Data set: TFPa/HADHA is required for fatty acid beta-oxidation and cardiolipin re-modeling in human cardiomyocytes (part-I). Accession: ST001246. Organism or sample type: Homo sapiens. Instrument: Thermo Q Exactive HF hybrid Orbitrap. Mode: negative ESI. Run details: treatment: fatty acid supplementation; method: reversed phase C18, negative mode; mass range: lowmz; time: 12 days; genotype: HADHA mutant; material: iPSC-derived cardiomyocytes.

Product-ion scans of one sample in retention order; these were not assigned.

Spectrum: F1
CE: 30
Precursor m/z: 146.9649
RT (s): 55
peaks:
103.0586(100)
87.1757(91)
END

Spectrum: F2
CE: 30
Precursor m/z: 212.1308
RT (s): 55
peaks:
148.1121(100)
146.0966(48)
141.0004(30)
92.0493(26)
136.0425(23)
156.0116(20)
134.0267(5)
END

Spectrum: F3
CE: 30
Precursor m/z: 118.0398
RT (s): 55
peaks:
118.0401(100)
91.0291(48)
100.9248(44)
END

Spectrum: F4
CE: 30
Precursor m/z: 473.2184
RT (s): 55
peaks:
220.7410(100)
170.5676(68)
115.6106(66)
109.3931(66)
247.0854(66)
78.7781(63)
471.6196(59)
131.1371(58)
105.3541(55)
END

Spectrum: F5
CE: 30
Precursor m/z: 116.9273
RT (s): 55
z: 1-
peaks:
116.9272(100)
99.9246(22)
90.0083(2)
73.0281(1)
END

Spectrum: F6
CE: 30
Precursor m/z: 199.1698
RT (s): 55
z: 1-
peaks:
199.1697(100)
92.9266(1)
END

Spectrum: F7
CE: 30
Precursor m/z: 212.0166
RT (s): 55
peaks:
148.1122(100)
146.0965(48)
141.0004(30)
92.0493(29)
156.0115(22)
136.0428(22)
END

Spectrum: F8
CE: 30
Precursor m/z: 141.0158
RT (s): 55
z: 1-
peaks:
141.0193(100)
141.0457(64)
END

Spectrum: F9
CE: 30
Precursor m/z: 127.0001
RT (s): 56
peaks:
120.6296(100)
107.2212(98)
88.6673(89)
END

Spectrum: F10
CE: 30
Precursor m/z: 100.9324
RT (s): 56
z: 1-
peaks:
100.9322(100)
99.9246(82)
100.9245(18)
100.9662(4)
END

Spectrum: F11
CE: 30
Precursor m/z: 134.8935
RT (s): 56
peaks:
134.8936(100)
99.9248(2)
131.5269(2)
83.6111(1)
END

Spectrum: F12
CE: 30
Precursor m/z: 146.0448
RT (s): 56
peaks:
102.0548(100)
128.0344(38)
146.0453(26)
101.9228(7)
127.0489(6)
END

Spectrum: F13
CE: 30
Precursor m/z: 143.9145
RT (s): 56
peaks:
99.9246(100)
143.9147(14)
END

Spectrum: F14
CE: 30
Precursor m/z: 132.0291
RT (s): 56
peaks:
88.0392(100)
132.0294(39)
77.0134(39)
91.0288(17)
115.0026(16)
END

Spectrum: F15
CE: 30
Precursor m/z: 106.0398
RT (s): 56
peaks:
106.0399(100)
87.3650(3)
72.8756(2)
70.8582(2)
END

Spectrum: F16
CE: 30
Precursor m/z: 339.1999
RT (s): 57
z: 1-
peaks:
339.1999(100)
183.0112(3)
174.9907(1)
END

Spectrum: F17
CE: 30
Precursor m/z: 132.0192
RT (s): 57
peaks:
88.0390(100)
77.0132(19)
115.0025(13)
91.0289(12)
END

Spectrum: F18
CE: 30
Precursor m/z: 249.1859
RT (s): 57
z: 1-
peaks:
249.1858(100)
79.1679(3)
100.6828(3)
94.2157(2)
168.5140(2)
END

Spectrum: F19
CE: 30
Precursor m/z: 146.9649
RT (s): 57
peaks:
97.0021(100)
106.1668(95)
92.0969(93)
END

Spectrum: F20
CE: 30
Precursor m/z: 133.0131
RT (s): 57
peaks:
115.0027(100)
71.0125(48)
133.0135(26)
72.9917(8)
96.9015(6)
86.1091(5)
END

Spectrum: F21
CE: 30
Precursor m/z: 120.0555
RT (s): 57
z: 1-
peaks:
120.0555(100)
80.7733(5)
73.3496(5)
END

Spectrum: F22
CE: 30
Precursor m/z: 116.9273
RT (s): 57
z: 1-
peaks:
116.9271(100)
99.9246(21)
90.0083(2)
73.0280(2)
END

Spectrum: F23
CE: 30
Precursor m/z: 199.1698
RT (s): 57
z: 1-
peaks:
199.1698(100)
92.9265(2)
96.9680(1)
89.9012(1)
145.0396(1)
99.9973(1)
END

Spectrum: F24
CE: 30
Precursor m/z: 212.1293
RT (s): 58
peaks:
148.1122(100)
146.0964(41)
141.0003(28)
92.0493(27)
156.0113(18)
136.0426(18)
134.0268(6)
END

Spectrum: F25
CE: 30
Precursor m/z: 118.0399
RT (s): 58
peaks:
118.0399(100)
91.0290(59)
100.9249(39)
END

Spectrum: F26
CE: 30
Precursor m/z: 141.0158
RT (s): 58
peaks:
141.0193(100)
72.0760(22)
91.4813(19)
71.4305(18)
END

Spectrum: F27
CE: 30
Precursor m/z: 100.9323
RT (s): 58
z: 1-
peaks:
100.9321(100)
99.9245(70)
100.9246(21)
100.9665(3)
END

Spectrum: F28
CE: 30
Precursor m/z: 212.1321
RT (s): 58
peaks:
148.1121(100)
146.0964(44)
141.0003(27)
92.0493(27)
136.0426(19)
156.0116(18)
END

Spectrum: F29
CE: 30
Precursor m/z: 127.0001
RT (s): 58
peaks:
94.1314(100)
END

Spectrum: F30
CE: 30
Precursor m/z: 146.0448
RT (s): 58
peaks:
102.0549(100)
128.0342(45)
146.0449(29)
END

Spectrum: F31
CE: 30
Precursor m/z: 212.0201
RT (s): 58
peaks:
148.1122(100)
146.0965(43)
141.0005(29)
92.0493(27)
156.0113(19)
136.0428(18)
134.0268(5)
END

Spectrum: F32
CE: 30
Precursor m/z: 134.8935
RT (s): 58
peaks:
134.8935(100)
99.9248(2)
END

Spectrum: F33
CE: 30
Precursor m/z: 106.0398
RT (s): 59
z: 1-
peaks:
106.0398(100)
79.0288(3)
85.6885(3)
87.5336(2)
END

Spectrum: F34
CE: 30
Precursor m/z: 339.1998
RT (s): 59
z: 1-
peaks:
339.1999(100)
183.0115(4)
84.7976(1)
END

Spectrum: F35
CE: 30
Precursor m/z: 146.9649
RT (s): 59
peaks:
143.4944(100)
72.4706(95)
86.3525(82)
END

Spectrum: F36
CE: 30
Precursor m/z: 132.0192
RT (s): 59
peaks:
88.0392(100)
77.0132(27)
91.0290(19)
115.0026(18)
74.0924(10)
END

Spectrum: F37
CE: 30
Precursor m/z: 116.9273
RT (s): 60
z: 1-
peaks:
116.9272(100)
99.9246(22)
73.0281(2)
90.0083(2)
END

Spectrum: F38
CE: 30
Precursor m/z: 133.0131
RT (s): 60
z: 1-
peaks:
115.0025(100)
71.0125(41)
133.0128(24)
END

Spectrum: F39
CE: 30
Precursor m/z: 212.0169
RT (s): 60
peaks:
148.1121(100)
146.0966(51)
141.0005(29)
92.0493(29)
136.0426(24)
156.0116(20)
134.0270(7)
END

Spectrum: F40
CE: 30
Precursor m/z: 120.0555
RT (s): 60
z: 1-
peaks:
120.0556(100)
84.9950(5)
END
